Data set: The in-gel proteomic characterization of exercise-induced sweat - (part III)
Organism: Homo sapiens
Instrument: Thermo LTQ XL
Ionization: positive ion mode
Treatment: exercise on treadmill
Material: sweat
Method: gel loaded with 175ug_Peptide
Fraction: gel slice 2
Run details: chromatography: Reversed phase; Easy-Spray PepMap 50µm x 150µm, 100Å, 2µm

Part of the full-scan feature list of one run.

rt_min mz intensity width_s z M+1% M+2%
22.78 487.068 8.1e3 64 - - -
22.94 377.154 2.2e4 171 - - -
22.94 1062.484 2.1e4 46 - - -
22.94 621.304 2.0e4 37 - - -
22.94 537.202 2.0e4 146 1 25 -
22.94 1039.487 2.0e4 55 - - -
22.94 845.449 1.9e4 37 - - -
22.94 673.379 1.6e4 73 - - -
22.94 487.299 1.2e4 63 - - -
22.94 1126.548 1.2e4 83 - - -
22.94 754.342 1.1e4 46 - - -
22.94 1089.483 1.1e4 73 - - -
22.94 490.237 1.0e4 46 - - -
22.94 1083.513 9.6e3 46 - - -
22.94 1111.512 9.1e3 37 - - -
22.94 1157.519 8.0e3 64 - - -
22.94 946.375 7.4e3 92 - - -
22.94 605.339 7.3e3 37 - - -
22.94 697.251 7.3e3 100 - - -
22.94 1284.582 7.0e3 37 - - -
22.94 1161.464 6.8e3 63 - - -
22.94 667.240 6.4e3 109 - - -
22.94 461.012 6.1e3 91 - - -
22.94 711.329 5.7e3 137 - - -
22.94 637.229 4.3e3 146 - - -
22.94 408.188 4.0e3 46 - - -
23.09 742.349 2.1e4 36 - - -
23.09 706.301 1.7e4 36 - - -
23.09 577.258 1.7e4 36 - - -
23.09 991.465 1.6e4 45 - - -
23.09 1098.477 1.6e4 46 - - -
23.09 488.982 1.5e4 136 - - -
23.09 1019.480 1.5e4 63 - - -
23.09 1144.452 1.5e4 45 - - -
23.09 1093.530 1.3e4 64 - - -
23.09 1055.502 1.3e4 45 - - -
23.09 924.393 1.2e4 171 1 66 -
23.09 507.192 1.2e4 156 - - -
23.09 1057.477 1.1e4 27 - - -
23.09 689.330 1.1e4 136 - - -
